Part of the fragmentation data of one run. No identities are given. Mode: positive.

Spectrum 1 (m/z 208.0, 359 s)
strong (>30%): 121.0 126.0 133.9 139.0 141.6 153.8 157.0 161.0 168.0 169.0 171.0 173.9 175.0 175.0 175.5 176.0 179.0 183.0 185.0 186.6 186.9 190.9 194.0 194.9 195.9 198.5 206.2 206.5

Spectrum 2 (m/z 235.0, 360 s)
strong (>30%): 155.9 191.9 192.9 198.9 200.9 235.0
medium (5-30%): 100.3 173.0 173.9 184.5 186.9 186.9 193.9 195.0 199.9 205.4 205.5 212.9 213.0 213.4 215.4 216.7 216.9 216.9 221.9 230.9 231.9 232.9

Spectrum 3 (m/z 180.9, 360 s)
strong (>30%): 102.9 122.1 128.0 134.9 142.0 146.5 153.0 153.9 157.0 166.5 169.0 175.0 181.0
medium (5-30%): 168.4 178.0

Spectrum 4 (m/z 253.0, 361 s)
strong (>30%): 216.9 235.0 253.0
medium (5-30%): 136.9 140.9 158.9 159.0 164.1 171.0 179.1 185.9 193.9 195.0 198.9 204.1 210.1 211.9 213.9 217.9 222.9 225.5 230.9 232.9 233.4 234.7 235.0 237.0 240.9

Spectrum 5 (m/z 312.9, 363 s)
strong (>30%): 140.9 157.1 187.9 242.9 255.4 259.9 263.9 264.9 267.9 271.9 276.9 288.1 290.9 291.9 294.9 299.9 312.9 313.0
medium (5-30%): 132.1 134.2 251.5 258.2 260.9 266.9 269.9 291.9 292.9 295.9

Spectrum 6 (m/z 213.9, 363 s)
strong (>30%): 97.8 113.0 126.0 134.0 143.0 154.1 162.0 164.0 164.5 166.2 167.9 171.0 173.0 173.9 175.6 182.9 183.9 191.9 193.9 195.2 195.9 201.0 201.9 203.5 211.0
medium (5-30%): 149.9 156.9 199.1

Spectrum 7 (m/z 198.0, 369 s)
strong (>30%): 117.0 139.0 155.5 157.0 175.0
medium (5-30%): 97.1 107.0 110.6 119.7 121.0 125.0 134.9 140.9 157.1 158.0 158.0 159.0 167.0 173.1 176.0 176.5 176.6 180.0 180.1 187.1 193.0 194.0 198.0

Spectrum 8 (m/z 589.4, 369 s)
strong (>30%): 116.1 222.1 272.9 379.9 400.9 404.8 426.2 437.0 460.8 485.8 510.8 511.2 518.3 519.8 523.4 523.8 524.2 546.8 558.3 586.3 587.1 589.4
medium (5-30%): 312.9 411.6 480.3 507.8 552.8 587.8

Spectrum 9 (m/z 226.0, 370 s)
strong (>30%): 139.0 175.0 185.0 208.0
medium (5-30%): 120.0 144.0 144.0 145.9 147.9 159.9 162.9 167.0 168.0 174.9 182.9 184.9 187.0 187.9 190.5 191.6 192.6 194.0 194.5 196.9 200.9 204.9 205.5 212.9

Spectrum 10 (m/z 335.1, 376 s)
strong (>30%): 136.9 248.1 254.9 258.9 271.9 273.9 276.9 286.9 288.9 290.9 291.9 294.9 296.9 312.9 320.4 328.1 331.9 335.1
medium (5-30%): 194.9 202.5 293.2 295.9 298.4 312.4 312.9 330.0 335.2 335.3

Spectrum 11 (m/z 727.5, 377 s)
strong (>30%): 515.8 727.5
medium (5-30%): 214.1 287.2 337.2 392.8 396.8 413.8 447.9 510.8 512.0 553.8 571.4 594.8 595.8 606.3 608.3 609.7 635.7 652.2 664.8 668.7 674.7 690.0 691.3 693.7 694.4 704.7

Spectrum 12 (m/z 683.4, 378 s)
strong (>30%): 683.4
medium (5-30%): 169.8 239.1 263.4 278.2 407.4 472.8 475.5 497.8 498.3 526.7 534.8 558.3 566.8 572.8 587.2 587.3 588.7 591.7 597.3 602.2 630.7 635.9 645.3 673.6 680.1 680.6 681.5

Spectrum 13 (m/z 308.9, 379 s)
strong (>30%): 171.6 231.2 235.0 250.9 252.9 254.0 254.9 260.9 261.4 263.4 263.9 268.9 270.1 273.1 281.6 281.7 282.1 290.6 290.7 291.0 292.9 293.1 299.9 306.2 307.2 309.1
medium (5-30%): 204.9 284.0

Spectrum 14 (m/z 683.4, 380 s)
strong (>30%): 328.2 450.8 530.8 575.8 683.4
medium (5-30%): 415.1 465.8 488.8 502.2 506.3 524.5 530.5 531.0 533.9 544.8 557.3 561.4 566.8 585.8 600.7 605.1 606.8 633.7 633.8 637.8 645.7 646.2 667.8

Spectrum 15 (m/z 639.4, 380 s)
strong (>30%): 146.6 219.2 457.4 494.3 516.4 517.5 559.7 566.8 576.7 578.8 639.4
medium (5-30%): 364.9 404.1 428.8 446.9 448.9 465.9 468.4 504.8 542.8 564.3 567.4 580.7 581.7 598.7 601.8 612.8 637.4

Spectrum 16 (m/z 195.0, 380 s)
strong (>30%): 107.6 121.0 133.4 134.9 139.0 149.0 153.5 157.0 159.0 162.0 164.0 165.5 166.9 167.1 175.0 175.0 180.0 183.5 185.0
medium (5-30%): 131.6 139.9 175.4 175.5 182.1

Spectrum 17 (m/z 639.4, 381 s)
strong (>30%): 639.4
medium (5-30%): 195.0 202.1 230.1 375.2 424.8 428.8 429.9 439.8 446.9 454.9 462.8 464.9 487.8 495.3 502.2 514.3 514.7 534.8 541.3 544.9 546.8 553.3 554.8 576.8 581.1 595.3 599.2

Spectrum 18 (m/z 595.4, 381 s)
strong (>30%): 155.1 456.8 595.4
medium (5-30%): 294.0 331.2 366.8 397.8 405.3 424.8 426.8 428.8 432.3 452.8 453.4 455.8 497.2 506.4 510.8 514.2 516.3 522.3 535.2 549.9 550.8 552.8 553.0 578.3 590.4

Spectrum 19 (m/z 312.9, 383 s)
strong (>30%): 173.9 176.9 186.9 231.9 232.9 235.1 243.9 245.1 268.9 271.9 272.1 274.9 276.9 276.9 279.9 281.4 282.9 283.9 286.1 289.6 290.9 291.9 294.6 294.9 297.9 300.4 312.9 313.2

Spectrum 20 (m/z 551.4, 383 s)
strong (>30%): 171.1 359.9 373.8 452.8 479.8 483.3 495.5 495.9 503.8 521.1 527.3 551.4
medium (5-30%): 111.2 116.0 319.1 368.6 370.4 418.8 452.8 457.3 462.0 494.8 507.8 519.2 531.1 533.5 534.8 549.3

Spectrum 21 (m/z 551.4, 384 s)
strong (>30%): 218.1 551.4 551.4
medium (5-30%): 108.7 292.9 334.9 355.9 355.9 377.7 380.9 386.8 400.1 430.8 435.8 436.9 448.8 451.2 458.2 466.8 480.0 503.8 506.8 509.8 511.8 519.0 524.8 527.2 531.9

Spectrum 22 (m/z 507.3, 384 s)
strong (>30%): 317.2 355.8 427.3 428.9 441.5 444.0 444.8 456.8 507.3
medium (5-30%): 222.8 301.1 338.9 347.9 368.8 380.4 386.1 419.2 423.2 424.8 427.2 446.9 454.8 456.0 460.2 465.2 474.4 476.3 504.4

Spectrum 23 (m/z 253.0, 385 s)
strong (>30%): 235.0
medium (5-30%): 105.4 125.8 131.0 152.0 164.0 173.0 177.4 178.9 179.9 185.2 192.9 192.9 195.1 211.0 212.9 217.9 218.4 226.9 230.9 232.9 235.9 235.9 236.9 240.4 240.9 250.9 253.2

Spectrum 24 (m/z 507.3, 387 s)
strong (>30%): 507.3
medium (5-30%): 157.7 183.1 201.2 213.9 272.9 276.9 344.8 355.8 360.3 371.2 379.9 398.9 399.5 404.9 405.0 421.2 428.9 446.9 448.8 460.1 463.2 463.7 464.8 470.4 480.5 485.3 487.8

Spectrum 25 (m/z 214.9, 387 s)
strong (>30%): 107.0 107.0 113.0 126.0 134.9 136.1 140.0 140.9 149.0 164.9 168.9 171.9 173.6 173.9 175.5 181.0 181.1 182.9 186.9 189.5 191.9 194.9 201.1 201.5 201.9 209.9 211.0 215.1

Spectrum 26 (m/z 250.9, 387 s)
strong (>30%): 149.9 182.9 187.9 214.9 235.0 238.0 239.9 251.1
medium (5-30%): 119.0 145.6 152.5 162.9 167.9 170.3 184.5 186.9 191.9 191.9 199.9 200.9 209.0 210.9 211.9 212.0 220.6 221.9 230.9 249.1

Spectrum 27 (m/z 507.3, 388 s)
strong (>30%): 507.3
medium (5-30%): 155.1 171.1 187.1 200.1 322.9 335.9 350.9 380.8 381.3 399.1 410.9 415.5 418.3 439.8 440.9 446.8 450.9 452.8 452.9 453.2 453.8 457.2 457.3 468.3 468.8 475.8 482.3

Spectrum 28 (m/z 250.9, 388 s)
strong (>30%): 188.4 198.9 203.9 213.9 216.9 235.0
medium (5-30%): 116.9 133.1 140.9 160.5 165.9 170.9 176.9 176.9 177.9 182.9 183.9 191.9 192.1 194.5 194.9 195.4 201.0 209.0 210.0 212.9 215.0 230.9

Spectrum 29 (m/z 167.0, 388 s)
strong (>30%): 125.0 126.0 126.0 127.0 145.5 152.0 164.0
medium (5-30%): 98.3 106.1 127.2 129.3 134.0 134.0 136.0 136.4 137.5 143.0 144.0 146.0 147.5 150.5 156.5 167.0

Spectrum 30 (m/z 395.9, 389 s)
strong (>30%): 242.9 251.1 263.9 278.9 280.6 288.9 291.5 292.9 299.9 300.8 301.9 302.4 311.9 320.4 327.2 327.4 333.9 334.9 336.9 337.9 338.9 344.8 345.2 347.3 361.9 363.0 377.9 379.9

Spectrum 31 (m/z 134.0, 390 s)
strong (>30%): 115.7 116.9 134.0 134.1

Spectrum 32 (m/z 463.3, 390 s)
strong (>30%): 463.3
medium (5-30%): 95.1 142.1 156.1 199.1 233.1 256.0 278.0 288.9 294.6 299.9 300.9 326.3 339.4 340.9 345.5 357.9 360.9 377.2 383.4 390.4 396.9 403.2 406.9 410.8 419.2 442.2 460.8

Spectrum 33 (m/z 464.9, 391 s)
strong (>30%): 463.3
medium (5-30%): 124.1 135.1 243.1 269.6 285.4 300.4 332.9 337.3 352.9 356.8 357.9 368.9 377.2 380.9 389.8 389.9 392.8 399.4 407.8 413.9 420.2 424.8 428.3 432.9 435.8 446.9 448.9

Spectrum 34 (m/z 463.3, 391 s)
strong (>30%): 463.3
medium (5-30%): 231.1 252.0 258.9 266.4 315.9 319.7 330.4 330.8 332.9 343.8 347.9 354.8 360.9 369.9 382.8 388.8 392.9 399.1 401.2 407.8 414.8 415.2 415.5 418.8 427.3 442.2 443.2

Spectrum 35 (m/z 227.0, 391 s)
strong (>30%): 121.0 144.0 145.0 153.0 155.0 157.0 164.0 167.0 168.0 168.9 172.1 175.0 176.5 184.0 185.0 187.0 191.9 192.4 192.9 201.0 201.9 202.0 208.0 209.9 212.6 213.0 227.1 227.2

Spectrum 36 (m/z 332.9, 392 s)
strong (>30%): 171.0 252.9 267.9 269.9 270.9 271.5 275.9 276.9 278.9 288.9 290.9 291.6 294.9 294.9 297.9 299.9 303.7 307.9 308.4 308.8 308.9 309.0 309.5 312.9 331.2
medium (5-30%): 175.1 254.9 314.9

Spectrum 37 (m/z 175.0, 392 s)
strong (>30%): 100.9 107.0 117.0 119.0 121.0 121.0 126.0 127.5 128.6 131.0 135.0 135.9 141.0 143.1 146.0 154.0 156.1 157.0 158.0 161.0 161.1 162.0 162.1 164.0 164.0 171.0 173.0 173.1

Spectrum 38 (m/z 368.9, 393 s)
strong (>30%): 258.9 270.9 272.5 273.8 275.2 280.5 282.9 285.9 294.7 295.5 300.4 300.9 301.9 312.9 315.6 317.0 318.7 318.9 320.9 324.9 330.4 334.0 336.9 338.9 354.1 367.2 367.3 369.2

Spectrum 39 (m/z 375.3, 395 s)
strong (>30%): 375.3
medium (5-30%): 261.4 264.8 274.2 278.9 290.9 291.4 291.9 303.4 311.2 320.9 327.9 328.1 330.6 331.0 331.2 332.7 332.9 335.9 336.2 336.9 338.9 349.1 350.0 350.2 354.7 359.4 363.4

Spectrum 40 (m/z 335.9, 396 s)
strong (>30%): 124.5 147.8 173.9 258.9 276.9 286.9 291.2 294.9 295.1 311.1 312.9 317.9
medium (5-30%): 214.9 215.9 229.1 250.0 254.2 257.1 260.9 271.9 283.9 295.0 298.0 301.4 313.2 333.3 334.2 336.0

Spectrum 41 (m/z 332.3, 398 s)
strong (>30%): 125.8 162.9 181.8 192.2 203.9 253.9 271.9 277.9 279.9 280.4 282.3 290.9 291.2 294.9 294.9 299.9 299.9 300.4 300.9 302.9 304.9 309.9 311.6 314.9 317.9 322.9 327.4 332.3

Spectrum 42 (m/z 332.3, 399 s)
strong (>30%): 176.0 222.7 230.9 250.9 276.9 283.9 288.9 290.9 291.9 294.9 296.9 297.9 300.9 306.9 307.4 307.9 308.0 310.9 332.3
medium (5-30%): 186.9 214.7 230.9 240.3 270.4 295.2 308.9 314.4 316.1

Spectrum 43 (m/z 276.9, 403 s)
strong (>30%): 235.0
medium (5-30%): 101.9 102.5 113.6 132.9 136.1 153.0 163.9 167.9 171.0 192.9 198.9 201.9 210.9 211.0 214.9 216.9 218.9 219.0 230.9 234.7 238.0 243.4 244.6 246.9 249.4 253.0 264.4

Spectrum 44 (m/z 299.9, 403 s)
strong (>30%): 133.1 153.7 194.9 202.8 229.2 232.9 234.9 239.2 242.9 245.4 250.9 254.9 257.2 260.2 261.1 262.9 264.9 275.5 281.9 284.4 287.6 290.3 292.9 297.3 298.1 298.3 300.0 300.1

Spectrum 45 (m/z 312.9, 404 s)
strong (>30%): 102.2 123.1 140.9 141.1 144.0 176.9 179.7 189.9 223.9 227.9 242.9 252.4 269.9 273.4 275.9 276.9 279.0 279.4 279.9 288.0 291.9 292.9 294.9 296.9 298.9 301.2 311.1 312.9

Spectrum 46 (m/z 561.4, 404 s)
strong (>30%): 270.2 292.9 310.9 422.9 448.8 449.3 491.2 494.7 495.8 520.3 525.5 559.4 561.4
medium (5-30%): 237.8 293.1 381.2 394.8 394.9 420.3 459.8 478.8 492.9 493.8 497.2 518.1 527.8 540.8 561.3

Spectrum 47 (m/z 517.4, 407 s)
strong (>30%): 517.4
medium (5-30%): 182.2 250.9 263.1 268.8 296.9 309.1 335.5 343.8 355.9 394.0 400.6 414.3 424.8 432.3 432.8 434.0 439.7 443.9 444.3 454.8 455.4 458.7 461.8 475.8 492.1 498.5 501.8

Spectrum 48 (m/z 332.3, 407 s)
strong (>30%): 166.7 181.8 241.1 245.9 249.9 263.9 274.9 283.0 293.4 299.9 301.9 305.4 312.9 317.5 317.9 318.0 325.1 326.3 329.8 332.3
medium (5-30%): 148.1 246.9 252.0 258.9 273.1 284.9 291.2 294.9

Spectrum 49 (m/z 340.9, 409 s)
strong (>30%): 222.9 223.9 229.1 247.1 252.4 254.3 255.9 264.9 279.9 281.0 282.2 282.9 288.9 290.9 291.9 298.4 306.9 311.4 312.9 313.2 317.2 327.9 329.9 330.0 333.9 338.1 340.9 341.3

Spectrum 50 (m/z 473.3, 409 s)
strong (>30%): 373.2 411.5 473.3
medium (5-30%): 198.0 272.4 272.9 301.9 308.9 317.0 350.9 375.5 388.9 392.8 400.8 401.8 405.2 405.3 410.9 415.8 420.8 425.3 426.2 440.8 448.9 450.9 452.1 473.1 473.4

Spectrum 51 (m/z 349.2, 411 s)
strong (>30%): 329.9 349.2
medium (5-30%): 199.8 211.5 233.9 242.9 244.3 249.1 252.9 273.9 274.9 276.3 276.9 279.9 281.2 282.9 297.9 300.9 301.2 303.9 304.9 311.9 316.5 319.3 319.9 320.9 321.9 346.9

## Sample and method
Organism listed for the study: Montastraea annularis
Instrument: maXis
Method: maXis
Project: M annularis microbial community isolates
Tags: proteomics
